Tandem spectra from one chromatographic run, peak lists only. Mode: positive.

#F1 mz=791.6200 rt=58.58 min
m/e,norm. int.
124.999,3.4
184.072,100.0
185.076,30.9
186.077,19.8
187.080,2.0

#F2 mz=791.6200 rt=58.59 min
m/e,norm. int.
184.009,100.0
184.995,32.3
185.996,19.5
649.462,2.6
650.602,6.8
732.532,2.9
747.486,3.7
748.606,9.1

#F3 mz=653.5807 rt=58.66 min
m/e,norm. int.
263.281,10.7
264.251,7.7
313.345,15.6
341.324,25.3
355.342,75.3
356.329,98.2
379.322,70.2
380.368,100.0
387.410,5.8
397.342,6.9
407.446,20.8
408.398,29.9
548.660,52.4
576.685,87.4
595.328,6.6
608.734,9.6
635.740,26.4
636.624,25.9

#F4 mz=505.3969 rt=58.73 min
m/e,norm. int.
281.105,5.2
283.196,9.0
335.259,4.6
364.308,4.2
407.348,5.9
417.368,11.4
441.281,4.6
445.454,13.2
446.382,11.9
447.394,34.2
460.222,50.7
461.435,6.3
463.174,4.4
469.494,9.4
486.517,17.1
487.504,100.0
488.475,27.8
497.463,4.7

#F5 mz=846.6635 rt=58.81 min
m/e,norm. int.
100.112,3.5
119.873,2.7
120.966,14.8
140.844,2.0
164.008,22.9
184.072,100.0
203.910,2.4
243.022,2.1
359.376,2.2
393.090,2.1
395.087,2.2
619.966,2.0
683.592,15.6
699.184,2.1
705.577,28.9
759.998,2.6
803.538,4.2

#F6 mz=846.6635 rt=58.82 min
m/e,norm. int.
183.979,15.7
562.354,5.4
564.361,6.2
590.385,3.3
605.700,4.0
661.727,62.0
683.743,3.4
684.779,3.8
705.662,100.0
707.032,4.4
723.596,10.3
783.901,3.4
786.665,9.2
787.687,20.8
788.725,9.9
803.671,97.7
828.739,18.6
829.769,6.5

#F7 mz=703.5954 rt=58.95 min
m/e,norm. int.
124.999,3.3
184.072,100.0
266.283,2.5
313.273,3.3
314.275,2.5
339.288,18.9
340.292,22.7
364.260,2.2
365.262,2.0

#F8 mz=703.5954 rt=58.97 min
m/e,norm. int.
184.023,45.9
339.260,25.7
340.283,28.8
364.242,100.0
365.271,93.3
366.245,3.1
390.344,12.8
391.282,12.3
605.509,2.1
643.688,3.2
685.651,50.2
686.694,3.9

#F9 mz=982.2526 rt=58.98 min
m/e,norm. int.
249.011,7.8
267.025,15.4
281.017,38.9
325.006,8.2
341.027,38.6
355.061,60.1
371.078,63.6
405.125,9.1
429.184,50.2
431.255,17.7
433.262,100.0
434.157,17.5
445.135,66.7
503.193,17.3
519.308,17.7
669.382,7.3
963.988,21.8
964.925,9.8

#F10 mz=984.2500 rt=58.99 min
m/e,norm. int.
267.081,75.9
281.039,88.3
282.078,69.2
283.151,50.5
340.956,86.8
355.105,100.0
356.121,44.9
357.113,62.9
371.175,67.6
372.165,55.8
373.222,66.5
429.086,36.8
430.089,52.4
431.281,47.8
434.225,35.8
445.057,80.4
446.208,76.4
447.128,61.5

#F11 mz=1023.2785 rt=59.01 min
m/e,norm. int.
415.219,17.0
551.621,24.1
711.562,17.3
790.635,23.7
811.826,29.9
830.820,21.6
883.826,24.4
885.853,21.5
893.859,19.4
921.062,25.0
921.869,21.9
960.904,27.9
962.938,33.4
963.886,28.2
965.031,30.3
1005.134,84.9
1006.013,100.0
1006.659,30.3

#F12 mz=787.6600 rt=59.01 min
m/e,norm. int.
184.111,100.0
323.366,11.7
524.374,9.2
602.609,4.2
646.593,23.4
769.775,15.9

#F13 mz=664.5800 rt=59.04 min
m/e,norm. int.
287.293,4.4
288.242,5.8
309.298,4.0
311.303,5.6
341.349,23.1
342.367,42.1
343.340,25.4
361.348,3.5
362.422,6.1
363.357,3.3
551.399,4.6
552.440,15.0
607.615,12.8
608.496,91.6
629.598,26.1
646.673,16.3
647.664,100.0
648.506,3.0

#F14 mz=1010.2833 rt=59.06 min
m/e,norm. int.
281.055,39.6
341.049,47.8
355.144,51.4
371.168,74.2
429.173,53.1
431.254,55.9
432.256,63.0
433.338,83.6
434.297,100.0
435.417,50.0
445.198,58.4
459.383,20.0
503.454,19.3
698.582,23.9
727.686,37.0
728.631,73.0
991.901,59.8
992.984,58.7

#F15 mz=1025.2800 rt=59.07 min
m/e,norm. int.
320.193,33.3
417.724,31.0
593.698,41.9
615.650,40.1
715.350,29.7
877.737,39.3
938.072,40.0
940.816,47.2
943.810,56.3
950.969,46.4
953.036,51.5
962.914,44.2
965.791,31.7
968.023,27.1
980.825,89.7
989.664,57.8
1007.076,73.7
1008.210,100.0

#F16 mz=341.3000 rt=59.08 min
m/e,norm. int.
85.107,8.0
97.092,21.6
109.055,28.0
123.051,26.5
125.099,4.5
137.082,12.5
151.091,9.0
165.163,7.0
179.186,5.3
248.293,6.3
249.234,13.6
266.267,12.3
267.214,62.6
281.181,13.3
285.246,100.0
299.260,4.4
323.199,17.6
324.951,4.7

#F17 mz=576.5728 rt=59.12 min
m/e,norm. int.
252.312,2.7
264.264,100.0
264.874,8.2
282.310,9.6
312.344,5.8
546.646,18.3
558.612,97.0
559.327,4.9

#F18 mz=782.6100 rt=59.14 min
m/e,norm. int.
184.034,3.1
362.309,3.0
389.320,2.3
390.332,6.0
391.353,3.2
392.333,7.1
393.319,10.9
394.327,5.4
420.371,7.9
421.344,13.2
422.339,8.3
599.590,3.0
641.650,100.0
642.477,3.3
722.620,7.7
723.554,21.4
764.641,8.1

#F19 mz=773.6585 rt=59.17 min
m/e,norm. int.
184.007,100.0
184.991,2.7
631.717,2.1
632.630,26.3
713.546,2.5
714.614,2.1
755.700,14.8

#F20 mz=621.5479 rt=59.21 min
m/e,norm. int.
247.237,3.1
265.222,8.9
283.244,6.7
339.294,33.1
365.389,2.1
427.239,2.1
529.562,21.9
547.579,9.8
585.755,2.7
603.633,100.0
604.601,6.8

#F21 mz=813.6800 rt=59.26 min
m/e,norm. int.
184.056,100.0
185.033,6.7
627.609,2.3
628.610,27.1
629.557,3.1
752.716,3.3
753.644,22.7
754.614,8.6
794.877,4.2
795.777,10.3

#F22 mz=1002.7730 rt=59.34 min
m/e,norm. int.
306.279,10.5
316.293,10.8
575.696,15.3
721.534,18.2
723.630,15.5
828.791,18.2
833.805,11.1
861.806,12.1
866.914,10.6
886.545,17.4
904.023,25.1
917.703,13.9
922.009,11.7
940.036,23.9
942.887,25.2
957.333,11.3
984.915,100.0
985.809,15.4

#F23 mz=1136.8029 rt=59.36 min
m/e,norm. int.
526.364,2.0
614.891,3.5
632.684,35.2
650.744,12.4
794.812,7.6
812.922,5.6
956.954,12.8
974.895,6.3
1104.816,2.2
1108.870,2.2
1118.342,9.5
1119.025,100.0
1119.928,5.5

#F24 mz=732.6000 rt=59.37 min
m/e,norm. int.
184.025,45.4
339.270,3.0
340.286,5.2
341.341,3.1
364.240,7.7
365.262,11.4
366.245,5.5
367.280,2.2
368.280,3.5
369.307,2.7
392.321,11.3
393.307,18.6
394.293,10.4
591.617,100.0
592.217,3.4
714.631,9.6

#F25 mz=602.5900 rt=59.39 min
m/e,norm. int.
236.236,11.7
252.267,11.8
254.247,2.2
264.268,100.0
282.278,17.6
584.575,4.7

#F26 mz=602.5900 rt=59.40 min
m/e,norm. int.
236.227,6.5
263.227,4.3
264.238,65.4
265.168,5.1
282.255,6.2
319.258,4.2
338.358,2.2
341.349,2.4
529.564,2.3
572.642,14.4
584.655,100.0
585.532,5.7

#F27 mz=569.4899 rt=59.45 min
m/e,norm. int.
175.049,5.6
177.181,6.3
187.140,8.0
211.138,7.4
215.119,22.2
243.259,5.6
267.216,70.2
285.261,100.0
293.307,5.1
303.336,11.0
493.395,5.0
506.441,11.8
509.294,9.4
513.411,19.3
523.522,6.2
524.558,10.6
551.529,88.6
552.501,16.9

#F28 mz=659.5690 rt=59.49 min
m/e,norm. int.
265.232,7.1
319.231,12.6
321.324,12.4
336.215,25.0
375.348,14.4
377.361,7.1
529.342,11.1
547.418,16.8
561.587,15.1
571.642,9.7
599.690,16.9
601.066,11.2
601.707,15.9
615.658,10.4
623.681,8.3
640.805,15.2
641.703,100.0
642.547,39.8

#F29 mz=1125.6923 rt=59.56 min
m/e,norm. int.
498.390,5.3
787.448,6.5
899.612,42.9
900.433,7.3
955.666,93.6
1001.978,5.3
1006.382,5.2
1011.650,100.0
1012.477,6.6
1050.000,5.7
1065.486,9.5
1066.347,7.1
1067.064,8.3
1067.883,33.9
1068.829,7.0
1090.286,6.9
1107.047,20.0
1108.070,18.1

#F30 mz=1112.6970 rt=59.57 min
m/e,norm. int.
619.141,7.8
675.203,32.1
731.266,75.1
787.327,100.0
843.390,62.5
899.453,10.9

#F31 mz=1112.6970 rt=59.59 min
m/e,norm. int.
899.509,8.8
955.584,48.5
956.294,2.3
1011.646,100.0
1012.363,4.4
1067.693,70.9

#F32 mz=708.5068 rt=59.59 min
m/e,norm. int.
184.072,47.3
185.076,11.9
186.077,5.2
439.201,6.1
495.264,81.2
551.326,100.0
607.388,48.2
663.450,8.6

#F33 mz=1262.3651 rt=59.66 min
m/e,norm. int.
431.433,12.0
558.466,8.7
718.432,8.9
728.266,9.8
783.795,9.1
812.735,14.7
900.829,21.0
920.810,11.6
955.961,37.2
970.731,20.1
1005.655,15.1
1011.884,12.4
1068.047,24.7
1218.060,13.4
1233.375,19.2
1243.657,56.0
1244.828,100.0
1245.486,11.3

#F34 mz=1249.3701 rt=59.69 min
m/e,norm. int.
281.164,36.2
341.069,21.8
341.981,44.2
355.035,33.8
356.121,45.7
371.089,34.4
429.322,26.5
430.243,39.4
431.190,40.3
445.300,34.3
503.122,26.7
504.334,33.3
505.207,72.5
594.169,27.0
937.935,33.1
1187.292,100.0
1188.150,24.7
1232.898,28.8

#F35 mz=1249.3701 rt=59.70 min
m/e,norm. int.
281.058,59.6
340.998,55.1
342.220,17.6
355.076,94.7
356.099,33.5
370.171,22.9
371.121,15.2
429.134,100.0
445.284,22.4
446.218,22.1
504.361,28.2
801.564,17.5
945.071,21.9
958.288,18.4
1038.417,16.7
1185.900,79.3
1186.567,64.7
1205.953,13.8

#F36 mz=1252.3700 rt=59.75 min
m/e,norm. int.
268.074,14.6
345.178,15.5
355.276,19.0
356.259,14.3
357.109,33.3
415.103,15.8
428.762,25.6
430.028,52.6
431.157,100.0
432.049,63.9
505.213,14.2
506.108,26.1
801.623,15.5
950.800,27.5
1165.666,14.0
1188.515,15.0
1189.284,71.1
1252.387,30.6

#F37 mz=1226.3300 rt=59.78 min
m/e,norm. int.
1225.487,13.6
1226.432,100.0

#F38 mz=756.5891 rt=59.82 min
m/e,norm. int.
337.265,8.3
364.260,19.8
365.306,15.3
367.337,19.2
388.253,2.1
390.267,59.5
391.101,3.4
392.293,46.1
393.317,9.4
418.346,4.8
420.313,40.8
573.501,14.4
615.640,13.0
696.858,7.7
697.516,100.0
712.563,2.5
738.615,23.9

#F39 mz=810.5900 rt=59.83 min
m/e,norm. int.
146.981,42.1
184.073,100.0
467.251,2.1
605.548,20.6
627.529,50.4
751.521,32.8
810.592,21.1

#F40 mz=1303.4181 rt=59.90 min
m/e,norm. int.
413.333,12.9
735.834,19.9
763.731,5.9
833.585,22.2
882.849,11.3
897.676,11.5
914.871,9.4
970.011,8.0
997.029,100.0
997.871,41.9
1013.888,10.6
1027.236,10.1
1041.997,23.9
1050.308,11.5
1101.521,7.2
1216.949,5.1
1286.060,20.4
1287.383,21.8

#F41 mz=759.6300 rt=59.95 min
m/e,norm. int.
183.981,100.0
184.865,6.2
392.294,2.2
618.668,25.0
661.600,7.3
700.553,4.9
741.748,18.7

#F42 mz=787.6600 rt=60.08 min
m/e,norm. int.
184.026,100.0
184.967,7.6
624.739,3.9
625.780,23.6
646.699,3.9
727.581,2.1
728.680,7.0
769.809,11.9

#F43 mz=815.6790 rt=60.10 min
m/e,norm. int.
124.999,7.0
184.072,100.0
185.076,22.2
186.077,10.2

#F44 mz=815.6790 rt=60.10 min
m/e,norm. int.
184.014,100.0
184.987,25.3
186.023,10.5
631.687,5.3
675.641,4.2
756.563,2.8
757.678,4.6
773.688,7.7
797.753,10.4
798.800,10.5

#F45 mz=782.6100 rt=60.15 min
m/e,norm. int.
95.085,2.8
146.981,11.7
184.072,100.0
337.272,5.8
361.273,2.5
362.276,3.5
364.259,4.1
389.303,4.1
390.307,8.1
391.318,24.5
392.291,5.4
393.334,10.3
419.350,23.8
577.515,4.5
599.496,13.7
641.584,24.6
723.474,6.7
723.581,2.7

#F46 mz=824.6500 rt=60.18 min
m/e,norm. int.
184.053,70.8
641.750,4.1
682.839,4.1
683.718,100.0
763.740,4.6
764.700,45.1
765.667,31.5
780.727,4.6
781.655,3.0
806.762,2.5

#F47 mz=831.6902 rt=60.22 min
m/e,norm. int.
184.041,100.0
185.023,2.8
355.141,4.8
446.478,5.0
447.407,6.3
646.688,4.0
669.808,7.6
689.792,3.0
690.750,3.1
707.673,2.3
771.739,12.2
772.616,14.8
773.656,7.6
787.688,12.7
788.706,15.9
802.567,2.6
812.810,7.9
813.774,21.1

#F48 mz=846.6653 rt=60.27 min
m/e,norm. int.
104.107,2.3
120.966,2.9
124.999,2.9
146.981,9.8
164.008,4.7
184.072,100.0
185.076,2.9
641.582,3.9
663.564,6.6
683.594,3.2
705.576,9.8
787.554,10.4
846.677,14.8

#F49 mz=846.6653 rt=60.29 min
m/e,norm. int.
184.029,11.9
562.292,2.3
564.371,2.6
630.741,2.2
631.846,2.2
661.770,17.2
663.700,5.2
705.660,20.1
787.640,100.0
788.485,5.7
801.807,5.7
803.615,18.8
828.279,3.7
828.896,5.0
837.510,5.9
838.301,2.5

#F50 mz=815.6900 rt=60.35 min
m/e,norm. int.
184.018,100.0
185.021,17.7
186.006,3.6
796.765,16.9
797.828,15.2

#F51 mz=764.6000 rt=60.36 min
m/e,norm. int.
124.999,2.3
184.072,100.0
185.076,21.8
186.077,10.5
294.314,3.8

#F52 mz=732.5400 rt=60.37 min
m/e,norm. int.
184.021,100.0
340.333,3.3
364.274,6.2
365.329,6.8
366.265,3.7
368.373,3.0
392.291,6.6
393.305,11.7
394.311,6.7
591.597,81.4
592.248,3.1
714.723,8.4

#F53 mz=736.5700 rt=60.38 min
m/e,norm. int.
184.072,100.0
185.076,25.1
186.077,11.2
264.267,2.9
612.560,3.0
736.569,4.4

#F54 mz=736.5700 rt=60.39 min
m/e,norm. int.
184.017,100.0
185.028,28.4
186.093,10.7
612.759,16.8

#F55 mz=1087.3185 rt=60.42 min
m/e,norm. int.
281.093,35.6
355.147,32.0
356.286,21.5
373.025,10.6
429.041,16.8
431.067,11.1
444.933,13.3
503.141,11.2
504.179,9.5
505.191,22.4
579.215,9.6
755.797,11.9
784.075,9.9
1008.079,15.7
1038.095,25.5
1039.330,100.0
1053.283,38.1
1070.689,27.1

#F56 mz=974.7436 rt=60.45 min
m/e,norm. int.
632.790,10.2
805.955,4.2
807.950,4.4
811.085,4.6
812.675,7.2
836.807,6.3
838.768,4.0
851.972,4.5
855.833,3.6
904.544,3.9
911.970,13.1
915.129,9.3
930.121,9.6
942.825,4.1
944.091,3.8
956.810,100.0
957.928,13.9
965.217,5.8

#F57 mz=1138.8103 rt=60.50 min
m/e,norm. int.
634.779,19.4
652.738,100.0
653.500,2.0
813.880,4.8
814.834,17.5
975.977,4.5
976.957,20.4
1004.245,2.3
1064.992,2.2
1078.965,3.1
1091.338,2.6
1119.911,3.3
1120.969,17.0
1122.150,3.0

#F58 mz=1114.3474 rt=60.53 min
m/e,norm. int.
248.967,4.9
281.060,13.7
282.031,12.3
341.040,13.5
355.115,32.1
356.216,13.9
371.149,7.0
372.070,10.2
429.185,16.7
430.082,11.4
445.231,7.1
503.178,9.7
504.172,15.2
1037.385,5.7
1038.299,6.4
1052.520,16.7
1069.662,100.0
1070.748,19.9

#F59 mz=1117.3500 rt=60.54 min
m/e,norm. int.
281.059,25.0
341.162,73.2
342.123,24.3
343.128,25.6
355.212,100.0
356.138,84.0
357.139,34.7
373.287,31.4
429.078,71.2
430.124,42.4
432.224,26.7
447.348,29.5
503.405,24.5
802.022,24.9
1040.394,99.4
1054.572,75.0
1071.980,27.7
1073.107,45.9

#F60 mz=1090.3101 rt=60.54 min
m/e,norm. int.
111.874,73.3
144.026,65.5
150.171,68.0
155.159,76.1
210.922,78.9
219.250,79.3
224.814,100.0
264.268,99.7
303.830,64.9
514.382,76.5
549.255,62.9
549.279,62.7
753.572,80.3
900.773,80.9
943.121,72.3
1033.387,88.6

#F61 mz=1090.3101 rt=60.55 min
m/e,norm. int.
342.160,9.0
355.101,29.1
356.062,8.9
357.178,32.7
358.203,14.9
371.254,8.5
429.194,10.0
431.155,7.9
505.216,21.1
506.152,16.3
586.723,22.8
604.699,12.7
908.040,8.7
1040.452,15.6
1041.276,100.0
1055.404,35.6
1072.214,11.9
1073.433,12.3

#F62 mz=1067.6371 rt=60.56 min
m/e,norm. int.
787.327,18.1
843.390,90.3
899.453,100.0
955.514,93.6
1011.576,15.9

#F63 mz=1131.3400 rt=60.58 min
m/e,norm. int.
410.300,26.7
441.409,40.7
503.790,47.8
609.497,39.0
636.349,29.2
708.764,27.0
738.525,43.0
757.890,34.7
770.643,26.7
835.768,39.5
851.694,24.3
858.011,23.9
966.451,40.4
969.772,68.5
985.945,24.6
1070.628,26.9
1112.961,100.0
1113.915,56.5

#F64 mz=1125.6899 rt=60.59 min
m/e,norm. int.
388.215,4.9
613.692,6.2
835.933,5.3
837.904,5.7
969.875,5.2
998.436,5.5
1011.796,5.4
1037.846,6.2
1041.111,4.3
1051.873,9.6
1066.068,7.6
1067.695,100.0
1068.311,4.5
1069.140,6.7
1081.975,4.8
1093.999,5.5
1108.020,33.9
1108.826,5.9

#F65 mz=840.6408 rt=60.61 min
m/e,norm. int.
184.018,72.2
525.617,3.5
630.777,3.0
654.848,3.0
655.658,100.0
656.658,3.4
779.740,3.1
780.720,17.6
781.700,4.1
782.645,2.3
810.842,5.1
822.776,2.1
831.380,2.3

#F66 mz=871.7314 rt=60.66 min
m/e,norm. int.
113.844,2.9
146.981,7.5
184.072,100.0
185.075,11.5
236.245,2.8
283.999,4.3
284.998,4.5
523.301,2.8
613.895,3.3
688.530,14.8
730.582,4.5
785.986,3.2
796.199,3.4
797.498,3.2
799.370,3.5
812.549,4.7

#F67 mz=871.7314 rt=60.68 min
m/e,norm. int.
184.076,5.3
615.636,4.2
633.529,10.5
685.842,3.4
686.772,26.2
688.516,49.6
730.795,8.5
731.797,27.1
810.259,5.7
811.869,18.6
812.701,100.0
813.669,11.4
828.704,14.7
829.652,29.0
835.891,6.0
852.886,6.4
853.797,38.1
854.803,6.9

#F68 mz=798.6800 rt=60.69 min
m/e,norm. int.
184.006,44.0
613.636,3.1
615.587,5.9
618.779,5.8
655.666,2.3
656.699,5.2
657.625,100.0
738.668,8.1
739.611,49.2
754.558,2.9
755.704,11.3
780.712,33.4
781.682,2.8

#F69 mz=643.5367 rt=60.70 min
m/e,norm. int.
359.288,4.8
545.609,3.0
606.669,6.1
607.654,4.6
624.693,100.0
625.697,36.8
626.497,4.5

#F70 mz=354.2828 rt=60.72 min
m/e,norm. int.
103.057,100.0
175.072,69.6
266.996,3.1
337.248,30.3

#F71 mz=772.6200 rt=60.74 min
m/e,norm. int.
184.045,100.0
532.454,6.4
630.672,3.4
631.672,62.0
712.658,5.9
713.547,7.3
729.519,3.5
753.992,2.5
754.733,7.0

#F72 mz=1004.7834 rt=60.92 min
m/e,norm. int.
402.285,13.6
430.284,12.4
437.348,9.2
487.242,9.3
514.420,9.8
623.582,14.0
624.677,69.6
625.660,100.0
656.904,16.6
689.854,11.1
723.779,29.5
729.810,18.6
810.970,19.7
828.038,8.6
924.117,14.7
941.973,27.7
986.226,12.1
987.041,52.1

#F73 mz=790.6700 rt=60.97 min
m/e,norm. int.
124.999,2.9
184.072,100.0
185.076,23.4
186.077,12.4

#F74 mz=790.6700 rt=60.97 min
m/e,norm. int.
183.989,90.4
184.972,27.0
185.998,18.3
187.010,2.4
605.582,100.0
606.495,3.2
649.621,12.3
747.645,7.4
771.964,3.1
772.739,17.8
790.679,4.5

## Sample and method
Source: Mus musculus
Acquired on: LTQ Orbitrap Velos
Sample: method: lipidomics LC-MS/MS positive mode, LTQ Orbitrap Velos; time: 4 days; material: lung
Study: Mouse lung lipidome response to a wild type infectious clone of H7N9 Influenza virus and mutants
